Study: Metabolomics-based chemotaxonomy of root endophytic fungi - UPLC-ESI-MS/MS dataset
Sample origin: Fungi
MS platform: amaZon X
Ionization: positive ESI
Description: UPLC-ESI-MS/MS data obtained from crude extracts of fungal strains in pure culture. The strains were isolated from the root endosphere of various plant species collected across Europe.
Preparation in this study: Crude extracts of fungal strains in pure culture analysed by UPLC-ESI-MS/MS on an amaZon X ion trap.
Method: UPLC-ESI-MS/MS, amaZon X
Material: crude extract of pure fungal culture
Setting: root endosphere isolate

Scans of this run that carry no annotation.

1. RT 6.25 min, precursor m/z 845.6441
- >50%: 290.092
- 4-15%: 291.141 272.046 290.923 828.333 802.303
- <4%: 557.881 273.046 766.084 810.361

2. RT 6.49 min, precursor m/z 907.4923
- >50%: 290.071
- 4-15%: 291.091 272.108 764.179 702.272 870.147 813.030 598.209
- <4%: 663.991 610.240

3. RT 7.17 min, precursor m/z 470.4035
- >50%: 262.061
- 15-50%: 244.048
- 4-15%: 263.069 208.946 245.076
- <4%: 209.889 264.202

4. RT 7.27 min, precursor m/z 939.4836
- >50%: 470.067
- 15-50%: 849.432 516.178 656.272 456.024 907.948 348.241 904.366 591.112 621.240

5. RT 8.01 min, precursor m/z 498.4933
- >50%: 290.090
- 4-15%: 208.956 291.122 272.067

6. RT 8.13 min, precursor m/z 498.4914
- >50%: 290.081
- 15-50%: 272.062
- 4-15%: 272.248 261.999 291.098 208.938 292.115 210.022
- <4%: 237.021 273.045

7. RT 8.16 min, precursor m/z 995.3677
- >50%: 771.991 498.924 639.115 951.210 882.116 465.740 389.866 853.459 681.428 916.931

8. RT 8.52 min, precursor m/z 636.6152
- >50%: 208.916 374.949 262.037 470.063
- 15-50%: 209.921 375.894 263.107 471.003
- 4-15%: 244.113 190.917

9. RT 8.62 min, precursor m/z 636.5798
- >50%: 469.984 374.867 262.073 208.939
- 15-50%: 375.158 467.304 209.835 425.960 480.897 620.303

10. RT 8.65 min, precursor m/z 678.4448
- >50%: 416.938 208.999
- 15-50%: 529.180 290.116 342.772 209.255 360.917 621.397 643.122 417.864

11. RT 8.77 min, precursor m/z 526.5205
- >50%: 318.111
- 15-50%: 319.100 290.109
- 4-15%: 208.970 300.122
- <4%: 291.139 301.136 272.101

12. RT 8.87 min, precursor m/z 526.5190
- >50%: 318.127
- 15-50%: 290.114 319.076 291.138
- 4-15%: 208.990 237.012 272.109 320.037
- <4%: 209.809 300.179

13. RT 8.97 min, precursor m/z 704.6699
- >50%: 290.106 208.934
- 15-50%: 206.910 291.082 498.025
- 4-15%: 414.852 272.186 209.932 494.992 417.949

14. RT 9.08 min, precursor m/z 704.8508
- >50%: 416.886 290.040 384.910 498.142 208.907
- 15-50%: 342.919 374.951
- 4-15%: 291.114 272.119 300.877

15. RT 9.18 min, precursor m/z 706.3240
- >50%: 416.911 290.071 384.882
- 15-50%: 342.940 498.161 385.826 417.914 366.948 235.014
- 4-15%: 375.078

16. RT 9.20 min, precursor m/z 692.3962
- >50%: 208.974 290.125
- 15-50%: 430.949 262.030 271.948
- 4-15%: 470.136 416.179 290.906 370.902 501.054

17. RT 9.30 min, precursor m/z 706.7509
- >50%: 416.884 208.941
- 15-50%: 417.892
- 4-15%: 209.978
- <4%: 290.080

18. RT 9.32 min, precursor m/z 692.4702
- >50%: 662.308
- 15-50%: 620.461 510.178 517.147 208.840 300.272 289.960 649.022 535.710 391.992

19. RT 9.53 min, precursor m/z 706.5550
- >50%: 208.965 416.916
- 15-50%: 405.946 415.905 414.796 209.818 290.067
- 4-15%: 444.933 261.991 237.003

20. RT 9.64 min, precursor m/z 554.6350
- >50%: 318.109
- 15-50%: 300.075
- 4-15%: 237.082 301.233 319.081 219.019 346.178 525.865 536.271 320.147

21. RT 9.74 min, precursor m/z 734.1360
- >50%: 416.940 318.202 342.910
- 15-50%: 444.933 384.945 290.133 343.911 526.204 272.154 413.911

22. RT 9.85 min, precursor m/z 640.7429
- >50%: 608.287
- 15-50%: 609.267 328.117
- 4-15%: 590.308 352.007 549.275 580.270 231.002 576.214 548.165

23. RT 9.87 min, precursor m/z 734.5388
- >50%: 416.882 718.151 208.947 290.038
- 15-50%: 318.265 234.968 593.466 716.303 236.979 613.192

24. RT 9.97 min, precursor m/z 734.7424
- >50%: 416.913 208.912 236.945
- 15-50%: 444.870 417.931 445.940
- 4-15%: 218.918 209.991 238.045 444.451

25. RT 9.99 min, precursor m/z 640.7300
- >50%: 553.195 608.142
- 15-50%: 375.984 513.061 374.974 230.959 639.201 328.136 621.209 609.406

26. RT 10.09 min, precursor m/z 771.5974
- >50%: 290.111 482.957 483.187
- 15-50%: 752.434 753.432 686.335 470.091 610.085 753.280 752.178

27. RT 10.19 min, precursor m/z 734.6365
- >50%: 416.914 444.903 445.422 548.198 208.933 237.942 236.883
- 15-50%: 444.539 446.958 716.400

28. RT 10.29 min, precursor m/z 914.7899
- >50%: 583.064 625.111 593.118
- 15-50%: 626.120 416.964 550.997 540.987 594.024 290.082 583.985

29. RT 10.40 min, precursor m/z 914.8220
- >50%: 625.006 594.000 830.479 416.974
- 15-50%: 617.409 540.919 290.106 826.147 593.077 626.143

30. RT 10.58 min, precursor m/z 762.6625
- >50%: 444.964 236.987
- 15-50%: 218.915 208.828 446.845 446.048
- 4-15%: 445.664 290.012 743.443 727.410

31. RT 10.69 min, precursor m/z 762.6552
- >50%: 472.983 236.978 218.987 445.077 237.833 746.660
- 15-50%: 681.181 680.128 488.084 704.272

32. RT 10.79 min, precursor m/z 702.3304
- >50%: 682.600
- 15-50%: 503.105 683.660 664.566 684.520
- 4-15%: 286.022 683.110 518.053 665.803 649.240

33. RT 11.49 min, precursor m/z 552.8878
- >50%: 418.967 272.063
- 15-50%: 421.055
- 4-15%: 521.272 419.966 509.272 205.084 197.114

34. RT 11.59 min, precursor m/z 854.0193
- >50%: 835.501 553.075 807.109 789.459 784.553 803.227
- 15-50%: 573.209 465.178 329.053 795.461

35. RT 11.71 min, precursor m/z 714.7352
- >50%: 696.344
- 15-50%: 640.337 697.388 641.360 696.647
- 4-15%: 695.403
- <4%: 642.428 667.420 435.089 433.087

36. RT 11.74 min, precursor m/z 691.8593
- >50%: 453.130
- 15-50%: 379.116 435.109 454.137 525.035 411.016 524.633 380.056 452.055
- 4-15%: 377.927

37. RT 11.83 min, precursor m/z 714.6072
- >50%: 696.394 697.360 640.243 696.101
- 15-50%: 641.393 640.914 367.960 433.098 697.148 523.094

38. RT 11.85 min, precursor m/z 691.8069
- >50%: 409.870
- 15-50%: 550.417 452.899 674.550 337.035 675.291 379.085 378.775 638.428 331.866

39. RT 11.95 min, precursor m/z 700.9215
- >50%: 682.619 683.584
- 15-50%: 664.537
- 4-15%: 684.542 665.727 646.501 282.197 684.228
- <4%: 341.070 634.453

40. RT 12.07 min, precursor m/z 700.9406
- >50%: 682.566 683.630
- 15-50%: 664.458 684.677
- 4-15%: 646.639 282.202 664.761 666.671 400.207 665.719

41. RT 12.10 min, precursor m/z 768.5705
- >50%: 341.874
- 15-50%: 750.329 708.316 358.021 766.539 716.418 482.196 752.273 324.959 751.400

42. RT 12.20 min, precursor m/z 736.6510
- >50%: 528.349
- 15-50%: 529.264
- 4-15%: 208.956
- <4%: 529.448 271.959 530.371 456.187 637.991 719.650 551.272

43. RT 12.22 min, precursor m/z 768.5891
- >50%: 325.004 750.396 731.339 295.845 237.039
- 15-50%: 393.274 309.078 381.079 749.483 448.414

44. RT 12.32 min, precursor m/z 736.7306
- >50%: 528.406 529.364 719.365 719.691
- 15-50%: 718.582 654.305 501.460 689.303 720.410 530.234

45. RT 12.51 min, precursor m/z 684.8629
- >50%: 666.579 667.509
- 15-50%: 666.867 668.562
- 4-15%: 648.524 667.690 311.116
- <4%: 624.241 602.857 630.385

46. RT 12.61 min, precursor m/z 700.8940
- >50%: 682.575 683.598
- 4-15%: 664.544 665.511 684.410 647.594 282.079
- <4%: 684.716 646.553 664.725

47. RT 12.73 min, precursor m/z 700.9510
- >50%: 682.599
- 15-50%: 683.563
- 4-15%: 665.565 664.529 684.422 684.632 282.164
- <4%: 646.579 647.482 666.593

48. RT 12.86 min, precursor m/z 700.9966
- >50%: 682.628
- 15-50%: 683.630 664.552
- 4-15%: 684.522 665.654
- <4%: 282.171 665.372 683.087 647.482 684.066

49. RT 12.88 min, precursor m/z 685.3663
- >50%: 666.607
- 15-50%: 667.612 668.617
- 4-15%: 639.339 649.520 648.547
- <4%: 282.079 665.751 630.638 431.056

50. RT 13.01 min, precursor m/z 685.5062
- >50%: 666.559
- 15-50%: 667.543 666.704
- 4-15%: 667.683 668.523 683.338 286.156 638.147 649.450 384.069

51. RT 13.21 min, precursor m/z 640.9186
- >50%: 283.051
- 15-50%: 283.214 285.116 314.991 283.938 623.678
- 4-15%: 557.897 255.065 523.335 622.647

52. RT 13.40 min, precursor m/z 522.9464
- >50%: 298.256 270.112
- 15-50%: 299.092 422.147 300.205 297.174 270.286 296.140
- 4-15%: 381.868 268.240

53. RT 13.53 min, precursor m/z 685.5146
- >50%: 666.611
- 15-50%: 667.569
- 4-15%: 668.603 648.558 667.163 283.119 614.524 667.871 282.121
- <4%: 683.535

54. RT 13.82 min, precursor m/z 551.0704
- >50%: 298.190 299.165
- 15-50%: 219.178 188.866
- 4-15%: 298.372 295.074 534.501 284.884
- <4%: 479.207 296.142

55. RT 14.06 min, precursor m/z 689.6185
- >50%: 622.387
- 15-50%: 283.259 644.559 622.542 561.304 623.515 645.054 602.370 522.491 607.268

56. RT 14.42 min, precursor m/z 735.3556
- >50%: 501.171 653.288 519.115 502.184 654.322
- 15-50%: 385.150 520.229 655.175
- 4-15%: 386.148 519.275

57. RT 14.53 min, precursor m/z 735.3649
- >50%: 733.516
- 15-50%: 481.279 653.210 502.116 733.210 704.272 556.143 589.336 519.493 619.303

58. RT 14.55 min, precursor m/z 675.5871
- >50%: 541.152 388.891 657.369 366.991 420.116 325.022 443.116 466.241 658.647 391.084

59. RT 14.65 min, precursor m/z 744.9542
- >50%: 663.351
- 15-50%: 664.322 665.330 607.350
- 4-15%: 675.350 662.863 666.332 609.229 608.279
- <4%: 676.298

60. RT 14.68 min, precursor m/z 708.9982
- >50%: 663.377
- 15-50%: 664.344 607.317 608.312
- 4-15%: 663.555 665.388
- <4%: 609.328 552.280

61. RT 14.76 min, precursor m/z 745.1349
- >50%: 663.385
- 15-50%: 664.363
- 4-15%: 607.353 665.378 666.445
- <4%: 663.803 608.180

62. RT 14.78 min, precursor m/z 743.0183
- >50%: 663.367
- 15-50%: 664.339
- 4-15%: 607.332 608.371
- <4%: 665.358

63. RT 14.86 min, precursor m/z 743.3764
- >50%: 663.390
- 15-50%: 664.346
- 4-15%: 607.238 608.152 665.342
- <4%: 608.368 609.369

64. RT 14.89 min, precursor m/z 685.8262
- >50%: 668.458 654.366 618.303 641.241 577.272
- 15-50%: 459.147 509.334 557.241 433.053 497.178

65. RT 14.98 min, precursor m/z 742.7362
- >50%: 663.366
- 15-50%: 664.369 607.288
- 4-15%: 608.214
- <4%: 665.548 665.279 551.144 609.308

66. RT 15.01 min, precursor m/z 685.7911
- >50%: 616.460 640.356 531.303 667.432 666.398 603.186
- 15-50%: 264.930 521.210 557.366 585.303

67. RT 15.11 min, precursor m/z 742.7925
- >50%: 663.381
- 15-50%: 664.351
- 4-15%: 607.189 608.258 607.797
- <4%: 463.146 664.965 220.147 553.209

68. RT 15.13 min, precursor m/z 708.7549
- >50%: 663.363
- 15-50%: 664.329 607.319 608.283
- 4-15%: 665.404
- <4%: 553.260 641.387 609.181

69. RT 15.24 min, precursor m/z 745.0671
- >50%: 664.345 663.413
- 15-50%: 665.270 608.360
- 4-15%: 607.485 661.136 463.008 526.127 662.088 665.714

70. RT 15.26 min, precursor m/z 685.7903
- >50%: 668.491 439.155 641.497 616.473
- 15-50%: 612.147 543.244 666.464 639.311 485.147 264.834

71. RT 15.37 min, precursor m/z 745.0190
- >50%: 664.333
- 15-50%: 665.392
- 4-15%: 604.178 471.087 663.387 487.084 370.961 510.366 607.682 475.022

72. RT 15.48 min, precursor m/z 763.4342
- >50%: 682.336
- 15-50%: 683.402 547.092 548.053 530.156
- 4-15%: 548.229 681.923 681.376 420.866 531.292

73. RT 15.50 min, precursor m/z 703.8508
- >50%: 685.283 388.956 566.962 419.050 569.283 625.460
- 15-50%: 686.350 585.273 317.053 645.247

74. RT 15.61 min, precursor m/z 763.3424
- >50%: 676.532 281.178 507.209 530.126 700.522 528.991 719.335 492.147 681.585
- 15-50%: 683.428

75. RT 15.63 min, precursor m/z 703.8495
- >50%: 621.351 688.331 503.054
- 15-50%: 267.053 587.263 645.643 231.959 645.336 659.290 498.275

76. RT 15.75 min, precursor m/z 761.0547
- >50%: 681.367
- 15-50%: 682.289
- 4-15%: 681.578 561.224
- <4%: 547.363

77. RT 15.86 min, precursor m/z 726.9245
- >50%: 681.315
- 15-50%: 682.338
- 4-15%: 663.302 561.198 680.647 545.215 683.346 725.401 413.182 601.359

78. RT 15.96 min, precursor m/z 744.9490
- >50%: 664.419
- 15-50%: 661.408 676.612
- 4-15%: 663.392 466.178 677.636 665.440 464.209 666.126 699.501

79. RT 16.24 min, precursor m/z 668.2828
- >50%: 587.321
- 15-50%: 586.261 588.281
- 4-15%: 530.207 586.385
- <4%: 587.860 434.897 584.088 540.303 588.899

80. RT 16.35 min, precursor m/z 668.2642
- >50%: 587.274 586.256
- 15-50%: 598.272 551.303 588.147 588.428 438.022 653.521 623.365
- 4-15%: 458.209

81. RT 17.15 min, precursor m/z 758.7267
- >50%: 677.459 675.272 459.147 741.522 464.060 739.651 575.397 740.058 415.053
- 15-50%: 739.401

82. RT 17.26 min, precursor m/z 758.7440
- >50%: 739.460
- 15-50%: 659.397 476.022 514.678 315.053 379.179
- 4-15%: 490.865 722.458 716.171 660.458

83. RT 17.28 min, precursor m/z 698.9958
- >50%: 680.508 681.594
- 15-50%: 662.639 682.503
- 4-15%: 680.689 294.053 474.085 645.581 646.581 663.677
